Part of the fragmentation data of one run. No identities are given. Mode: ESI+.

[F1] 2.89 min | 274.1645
133.0839 100
134.0948 86
155.1004 97
164.1015 59
167.1092 76
177.0862 53
177.1149 62
181.0522 24
194.0578 27
223.0356 47
235.9872 44
242.0469 67
247.0916 52
257.0425 32
257.2695 12
262.1146 86
263.0773 80
264.0583 91
267.1169 38
271.0706 78

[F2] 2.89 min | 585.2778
159.0604 10
194.0877 10
216.0740 8
267.1301 11
283.0468 8
289.1696 8
292.0341 10
311.0997 8
323.9828 13
327.1216 8
361.0533 8
370.1082 9
372.9515 8
379.1469 8
385.1491 12
393.1362 11
400.1395 8
415.0376 10
424.9790 8
437.2280 9
437.9636 10
440.8983 8
444.1665 8
449.1048 9
457.3343 13
465.0862 9
471.1497 13
474.5069 12
494.4572 10
506.6968 13
525.2908 19
537.0629 8
538.0726 8
555.0971 9
580.1924 10
583.2902 100

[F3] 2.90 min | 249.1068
103.0501 2
118.9927 2
129.0725 2
131.0035 2
131.0851 3
153.0665 2
159.0834 3
160.0395 3
160.0828 4
161.0898 2
170.0693 3
171.0817 1
171.1034 1
172.0891 1
173.0585 2
176.0418 3
178.0589 2
186.0628 1
187.0760 11
189.0228 3
189.0607 1
189.0908 3
190.0577 1
199.0471 4
199.0737 2
204.0758 14
205.0853 6
206.0939 2
212.9859 4
216.0817 3
219.1049 1
222.1154 3
231.1039 6
232.9281 3
233.0846 2
249.1106 100

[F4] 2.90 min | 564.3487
89.0612 30
91.0677 17
133.0846 28
147.0773 13
159.0908 17
182.0542 15
186.0266 14
186.0894 17
190.1308 18
201.0968 21
249.1175 35
258.1424 15
260.0827 13
283.1748 15
312.9654 20
314.3909 16
354.2144 13
405.1833 13
414.0947 15
424.1152 17
459.4677 17
464.3910 13
467.1628 17
478.2232 23
497.6030 20
508.5038 13
513.1322 17
518.1447 14
526.3218 18
539.1031 24
546.2211 20
547.3294 100
547.4268 17
547.5151 16
548.3343 21
561.1501 16

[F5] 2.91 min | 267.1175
103.0000 2
105.0693 2
129.0688 3
159.0818 4
161.0939 2
171.0773 5
172.0489 3
174.0681 2
175.0778 2
187.0795 13
189.0937 7
191.0765 3
194.0358 2
204.0795 10
205.0831 4
209.0646 3
216.0746 3
218.0972 2
219.0989 4
221.1174 2
222.1175 2
231.1000 6
237.1126 4
249.1119 100
250.1161 12
257.0882 7

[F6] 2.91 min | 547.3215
103.0353 59
133.0853 88
179.0685 66
206.0689 60
219.0508 57
221.1306 55
239.1802 51
245.0759 49
262.1565 65
267.1782 58
303.1151 51
311.0798 48
320.9116 49
339.0844 53
372.1210 55
388.8444 74
402.4526 71
406.1259 70
415.2417 44
436.8187 53
439.8834 74
443.1691 49
444.1593 44
444.1736 51
444.8627 46
447.8519 51
461.1696 62
467.3051 54
471.4008 53
480.1237 47
488.1421 53
503.3048 53
507.2473 68
507.7373 83
508.1663 100
528.1952 64

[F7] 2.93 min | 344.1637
95.0848 18
114.0573 9
115.0364 5
123.0727 5
145.0495 3
173.0511 6
181.0510 4
188.0222 4
199.0625 6
208.1342 3
211.0662 3
213.1674 4
213.8654 4
249.0843 7
254.1375 100
255.1448 21
267.0861 4
280.1034 3
290.9962 4
298.0632 4
307.1296 5
309.8998 4
313.1059 5
325.0912 9
325.2384 5
326.1021 6
326.1501 9
327.2147 3
342.1608 2
344.1675 23

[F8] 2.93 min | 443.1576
97.9669 28
115.0415 54
137.0610 48
139.0314 54
142.1180 35
147.1027 58
157.0844 61
181.0600 31
182.0542 36
196.0574 38
216.1276 28
219.0961 52
245.1083 28
285.1954 100
286.1701 28
321.7849 39
324.2189 28
340.0609 39
344.0207 40
349.1029 48
351.1028 31
360.0514 35
370.0775 31
373.0275 37
377.0869 32
387.1138 35
400.1584 26
404.1149 26
405.0751 31
409.2486 36
416.1142 49
422.8786 37
424.2595 29
427.3387 36
428.8178 41
441.3327 50

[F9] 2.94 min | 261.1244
100.0186 68
133.0847 82
137.0128 100
173.9984 29
204.0738 18
207.9265 49
215.0693 65
227.1215 82

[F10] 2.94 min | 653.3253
133.0608 15
157.0910 20
181.0463 28
202.0336 10
263.1029 26
285.1231 19
301.1232 17
303.1083 18
313.8411 22
332.8908 25
373.1355 12
374.8242 20
402.0529 17
454.7850 10
459.3212 16
460.0986 15
472.8728 21
504.1019 12
515.2039 14
517.5041 23
519.1153 13
519.2352 27
520.1131 18
523.2402 17
571.3790 7
597.0629 12
608.1672 18
633.1190 12
634.1466 13
634.3795 15
640.3105 18
640.7550 10
644.9721 12
651.1461 16
651.4501 15
653.3314 100

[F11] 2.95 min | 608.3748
89.0601 7
117.0908 3
133.0845 34
134.0874 3
177.1124 17
219.1201 3
221.1404 3
265.1614 4
309.1884 3
327.1985 3
353.2175 2
547.3183 2
591.3581 100
592.3627 26
593.3723 5

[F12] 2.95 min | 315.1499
89.0572 22
133.0833 100
139.0495 14
144.0782 15
145.0588 16
157.0826 19
161.0623 29
174.0772 31
177.1116 39
183.0755 76
188.1034 22
189.0429 19
205.0916 16
210.1430 16
218.0925 19
218.1129 21
227.0969 43
232.1294 33
233.0681 68
234.0689 15
240.1157 17
249.1167 20
251.0748 38
259.0827 21
262.1352 15
277.0965 37
284.1749 14
285.1623 21
293.0724 20
293.1439 98
294.1432 15
295.1079 17
298.9272 15
300.2735 16
307.1727 51

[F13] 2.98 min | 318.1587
131.0530 17
151.0368 16
181.0565 34
198.0795 19
216.0786 8
226.0605 17
228.0741 9
229.1453 100
230.1559 10
234.1000 14
238.0586 12
239.1114 13
246.1069 14
250.1103 16
266.0822 11
271.0849 11
307.8810 11
318.1620 68

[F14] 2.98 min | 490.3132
103.0748 20
115.0434 8
119.0894 10
133.0851 31
147.1041 18
157.0432 9
170.0546 9
177.1132 9
179.1132 8
183.1532 9
187.0774 8
195.1173 11
222.1338 13
235.1471 8
237.1286 9
247.0714 9
284.1838 8
289.1172 10
317.1542 8
328.0985 9
330.0995 8
343.1640 9
343.2249 9
401.1665 7
401.1974 10
415.2675 9
452.8748 7
470.1701 10
471.9064 8
473.2961 100
473.3578 8
474.3046 11
475.3078 11
480.2567 8
487.7023 8
488.7508 8

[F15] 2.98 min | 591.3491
89.0586 28
107.0708 22
177.1086 34
187.0985 19
188.0626 15
244.0800 20
266.1723 26
267.1473 21
276.0852 23
277.0645 17
283.0855 18
283.1765 15
292.8985 17
301.1589 17
303.1420 20
309.1886 20
350.9086 15
370.1187 15
371.1145 15
371.2269 27
389.1418 13
428.1399 31
457.0717 18
467.2967 17
485.4104 22
504.3310 19
508.9988 25
509.6592 21
518.1724 19
535.1655 17
542.5317 16
548.2666 20
566.2278 22
572.3300 14
589.1599 21
591.3537 100

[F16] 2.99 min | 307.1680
117.0912 33
142.0170 20
151.0354 25
157.0892 23
163.0726 19
171.0229 23
177.0563 24
181.0618 18
182.0555 17
191.1446 15
192.9950 18
199.0768 15
211.0612 21
221.1216 16
221.1932 17
222.0690 12
239.1439 15
245.8613 26
247.0856 20
278.0983 27
280.0795 16
283.1698 31
287.9508 28
288.1977 28
288.2883 4
303.2459 36
305.1555 100

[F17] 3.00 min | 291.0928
99.9831 22
101.0563 9
116.9882 25
128.0009 11
136.8796 20
157.0822 100
177.0130 13
181.0504 35
196.1075 16
240.0582 19
252.9206 12
256.1167 15
263.0786 15
268.9556 14
269.0218 14
271.1043 26
282.0900 51
284.0902 12
289.1261 4

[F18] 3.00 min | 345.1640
114.0531 31
133.0658 27
133.0823 18
137.0626 25
141.0905 15
147.1127 20
151.0980 17
163.0715 34
165.1090 19
170.1234 27
176.0741 15
181.0557 20
182.0591 28
184.1305 17
191.0707 14
199.0518 19
216.1761 17
221.1233 17
229.0286 18
235.0535 20
254.1380 100
255.0560 21
255.0984 15
255.1402 15
266.0452 17
276.1318 16
295.1297 14
301.1351 15
303.1185 16
311.1479 18
321.0681 17
324.9291 17
325.0904 15
326.1568 36
327.1703 20
336.1641 27

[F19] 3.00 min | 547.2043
145.0654 42
147.9916 35
189.0204 55
203.0705 37
261.0221 26
296.9109 31
301.1039 20
315.0613 54
320.9010 28
321.0216 41
348.0030 54
351.1938 35
357.1976 100
357.2955 41
359.1117 23
365.1024 33
370.8687 20
377.9584 51
394.9861 25
435.3580 12
441.1631 39
442.1274 35
443.9510 59
448.9024 6
451.8252 53
466.0276 47
491.1343 24
506.8277 32
525.1680 41
526.3398 9
526.4897 12
539.2933 29
545.2900 26

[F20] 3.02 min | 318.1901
89.0596 65
90.0613 20
97.0257 7
111.0700 12
133.0835 100
134.0895 14
140.1215 7
155.0936 14
160.0775 7
167.0688 18
175.0402 7
177.0052 15
177.1108 41
178.1088 10
187.1167 7
195.0139 9
195.1187 16
221.1422 17
227.0178 7
232.0833 9
236.0039 8
240.0826 10
241.9603 11
247.0453 7
249.0783 6
250.0456 7
250.9438 7
253.0740 8
266.0232 7
266.8877 7
283.1780 24
288.0911 7
297.0981 40
303.2008 9
311.1253 7
315.1209 7

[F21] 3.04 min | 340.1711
89.0608 7
152.0655 8
159.0758 6
167.0736 6
173.0722 2
188.9737 10
205.0711 7
209.0097 8
209.9123 3
225.0656 8
231.9714 9
240.1488 3
249.0830 9
252.1487 10
264.8824 10
266.8482 7
267.0867 15
267.8740 9
268.1125 6
269.0833 11
277.0981 10
283.0800 6
283.1023 7
284.0821 5
285.1028 4
295.0410 5
296.8623 6
297.0951 11
298.0752 8
311.0649 9
315.1051 17
331.0881 11
332.4042 8
338.3147 8
340.1760 100

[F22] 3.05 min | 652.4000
89.0566 20
133.0853 69
134.0878 15
157.0818 16
175.0876 11
177.1133 76
185.0113 18
209.0868 25
219.1247 12
229.1539 18
245.0377 18
249.0509 19
269.0736 19
278.8836 24
283.1012 16
327.1997 11
337.0939 16
388.9013 15
409.0451 14
436.0463 19
446.2321 16
478.8564 12
479.1549 16
482.3065 16
490.1168 16
508.0931 21
520.3525 13
521.1742 12
561.0331 21
591.3267 12
608.1890 18
611.1995 14
621.2073 13
635.3797 100
636.3829 17
650.4081 14

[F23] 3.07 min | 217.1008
175.9888 9
191.0669 8
198.9571 6
215.0217 5
217.1023 100

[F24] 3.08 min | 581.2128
157.0681 10
171.0636 13
183.0693 15
199.1035 9
217.0771 12
218.0889 13
219.1021 10
231.0997 29
233.1164 17
234.1224 10
248.0762 12
263.0760 9
304.0891 13
305.1681 13
330.9591 11
369.1353 20
370.1454 10
371.1578 10
401.1624 100
402.1619 43
403.1698 20
404.2008 16
419.1743 86
420.1741 16
420.8667 10
421.1819 13
430.8437 10
437.8503 13
444.1946 11
467.0147 13
482.2500 11
484.9748 10
505.4341 9
535.1225 12
553.9835 10
571.1884 10

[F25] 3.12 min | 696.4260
153.0887 37
156.0686 37
169.0879 41
177.1144 25
269.0431 32
301.0928 27
311.1487 26
331.1177 25
346.0378 31
377.1980 23
393.0970 26
411.0807 30
416.1837 29
441.3240 54
445.1847 46
446.8484 24
459.3105 22
480.1404 33
488.0844 29
500.2774 21
511.0916 27
513.4578 25
527.0096 35
529.0822 26
544.3170 38
544.9583 24
549.9171 25
579.0809 27
580.0973 28
623.6320 25
631.9909 32
637.6650 22
660.8984 22
679.4059 47
680.4259 38
696.4297 100

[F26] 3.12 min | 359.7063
86.0965 19
107.0667 33
123.0433 26
147.1143 33
159.0727 34
188.0994 34
189.1100 23
199.1742 59
203.0491 22
209.1224 27
210.0480 27
217.0844 27
227.0625 28
227.1762 84
228.0600 31
229.0790 16
241.1559 20
245.0672 83
246.0817 25
250.1528 4
263.0760 100
264.0772 19
265.0926 19
265.1605 11
270.0352 30
272.9191 30
276.1475 24
301.1283 22
310.0863 38
327.0868 17
351.1947 35

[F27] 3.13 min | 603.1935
133.0867 22
177.1110 25
197.0894 35
235.0962 25
241.0359 21
245.0690 30
264.0807 19
275.8454 20
321.1674 16
365.9512 17
366.2635 19
390.8615 23
398.1280 17
412.1732 20
415.1584 100
416.1671 25
417.1675 18
427.4918 25
433.1772 23
445.1794 21
455.5148 20
495.1807 18
511.0198 20
521.8508 19
534.8038 16
545.0302 20
548.1283 15
562.8784 16
570.2045 19
570.5331 20
585.2365 17
587.3248 28
594.7559 20
599.9714 27
600.2587 39
603.1949 98

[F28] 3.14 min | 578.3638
103.0765 42
103.0975 11
104.0798 17
131.0711 15
133.0865 50
147.1043 40
161.1140 14
177.1072 11
179.0696 12
245.0464 11
279.1829 13
295.1198 11
297.2047 11
313.0887 14
353.1878 11
380.1465 13
380.9760 11
396.9644 11
431.1313 12
441.2784 11
445.1824 23
446.1904 28
458.8392 12
474.8857 11
477.9637 11
517.3178 11
521.7888 14
530.6148 11
532.8199 13
537.0902 17
545.6642 16
545.7762 13
561.3471 100
562.3525 35
564.4664 11
569.1733 11

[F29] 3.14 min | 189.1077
125.0963 33
125.9898 16
143.1100 16
148.0565 16
162.0049 11
170.9561 5
171.1020 13
171.1358 44
189.1101 100

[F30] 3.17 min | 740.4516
86.0995 3
89.0576 3
131.0762 2
133.0860 13
176.0981 2
177.1094 7
178.1199 3
196.9541 2
221.1374 2
232.1010 2
237.1332 2
301.0003 2
345.0394 3
353.2125 2
353.2432 2
390.8855 2
415.2451 2
441.2899 2
455.3039 2
457.0222 2
475.8920 2
476.3934 3
489.1554 2
492.2456 2
495.3194 2
505.7743 2
547.3111 3
564.4931 2
618.3683 2
677.0255 3
685.4022 2
723.4351 16
723.5719 2
724.4285 3
737.4304 2
740.4618 100

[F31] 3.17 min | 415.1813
89.0610 10
118.0940 10
161.0580 11
180.0694 10
189.0452 9
207.0554 5
208.0457 8
215.1073 9
217.1052 11
233.9764 6
234.0715 10
251.0762 8
256.1316 8
263.0877 7
273.0404 7
278.1012 8
295.0950 6
297.1325 8
301.1616 8
303.1182 8
314.1575 8
321.1304 7
326.1585 9
328.0938 13
335.9107 8
339.8851 8
361.3060 7
366.1241 8
370.7949 9
381.2035 18
381.6924 11
382.1477 12
392.1828 100
392.6903 12
399.9669 8
399.9987 9

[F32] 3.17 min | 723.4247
87.0446 18
221.1275 17
238.1533 11
273.0773 18
285.1381 10
313.1110 14
355.1690 21
393.9196 21
400.1883 18
411.1016 18
414.9501 10
423.1583 11
441.2675 14
444.1123 17
464.4116 19
466.1280 10
478.0828 12
493.8463 11
495.1640 11
501.1981 13
563.3094 11
565.2502 23
565.8416 10
571.0963 15
601.3452 24
616.8408 12
618.3901 10
625.1949 23
633.0346 10
662.2718 16
672.0369 17
679.4471 20
681.8255 11
719.4685 12
721.6256 15
723.4332 100

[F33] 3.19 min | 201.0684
92.0459 75
149.0494 88
166.9557 40
168.9852 80
171.1039 48
182.1126 64
184.9672 100
194.9877 23

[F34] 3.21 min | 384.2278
80.0543 3
87.0445 4
89.0599 70
90.0619 3
91.0757 3
102.0688 4
107.0661 3
113.0606 3
117.0922 2
124.0779 7
131.0708 4
133.0844 100
134.0892 5
135.0927 3
155.0975 10
159.1030 3
164.1019 4
175.0977 2
177.1105 62
178.1154 8
190.1208 3
195.1208 4
199.1261 12
221.1396 15
222.1415 3
223.1533 4
239.1502 12
243.1535 5
265.1641 7
283.1751 8
371.2232 3
384.2330 4

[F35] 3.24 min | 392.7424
89.0627 100
113.0571 28
123.1106 50
124.0802 53
133.0876 90
136.0745 41
149.0224 32
152.0441 31
163.0957 46
167.0700 40
177.1150 25
178.7928 6
188.0999 33
211.0443 33
221.1279 52
227.1413 36
237.0217 37
259.1645 28
283.1944 55
284.1815 22
310.0103 22
311.0748 49
311.1361 44
311.1989 26
319.8564 20
320.8750 30
321.2797 9
321.8026 11
324.0963 33
347.1938 27
355.0578 31
357.1750 28
361.1363 25
363.3012 47
367.0243 19
391.1909 30

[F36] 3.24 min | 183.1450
90.9886 3
97.9699 7
100.0772 4
101.0844 3
113.9628 2
133.9779 2
148.9687 3
151.9645 3
156.1136 2
156.1368 100
157.1416 16
159.9693 3
165.9517 2
179.9837 2

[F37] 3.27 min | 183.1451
100.0749 12
123.0819 7
130.9655 4
156.1360 100
156.2007 7
157.1377 5
158.1001 4
159.9731 46
162.0078 9
162.0993 11
177.9840 6
183.1477 75

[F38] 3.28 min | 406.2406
80.0522 12
87.0411 7
89.0601 90
102.0693 21
124.0772 14
131.0762 12
133.0845 100
163.0752 9
177.1084 75
181.0536 15
199.1177 15
211.0447 11
211.0671 12
221.1361 25
222.1768 7
231.1087 9
243.1674 11
245.1358 10
249.0357 7
252.0943 12
255.1346 8
280.0172 10
283.1730 24
289.1267 9
296.0805 11
308.0726 10
312.1283 7
323.3860 11
327.2118 12
328.1976 9
331.0851 9
349.2361 9
350.7837 9
353.2118 15
367.1187 10
370.8877 10

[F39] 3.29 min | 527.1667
79.0541 3
81.0208 3
109.0289 3
110.0574 3
137.0237 3
153.0596 3
181.0484 100
181.1066 3
182.0510 8
185.0808 35
185.1263 3
194.0881 2
199.0591 10
203.0766 2
225.0750 3
230.0692 3
233.0779 8
264.0956 4
272.8846 3
293.0961 3
309.1181 3
310.0966 4
325.0877 22
326.0653 2
343.1011 38
344.0845 3
344.1141 6
373.0855 3
380.1042 4
386.4310 3
445.0366 3
448.2155 2
486.7101 3
496.5744 3
507.5185 4
524.2684 3

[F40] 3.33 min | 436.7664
87.0446 6
89.0576 46
91.0684 6
107.0708 6
124.0788 10
131.0759 5
133.0840 100
135.0886 6
144.0746 10
145.0149 6
166.0888 17
170.0307 6
177.1117 56
188.1050 6
197.0798 6
199.1231 8
210.1129 13
221.1360 27
230.1631 6
232.1277 5
239.1472 10
240.0484 6
252.1739 5
261.1249 6
283.1714 10
304.8176 6
309.1870 12
329.6972 6
353.2209 8
353.2465 6
397.2458 11
406.7428 6
420.8271 6

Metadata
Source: Homo sapiens
Acquired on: maXis
Preparation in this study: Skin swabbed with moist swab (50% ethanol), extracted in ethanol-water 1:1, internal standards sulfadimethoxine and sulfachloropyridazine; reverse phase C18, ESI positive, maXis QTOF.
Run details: clinical group: healthy; material: facial skin swab; method: C18 reverse phase, ESI positive, maXis; extract: ethanol-water 1:1
Project: Shiseido skin samples
Repository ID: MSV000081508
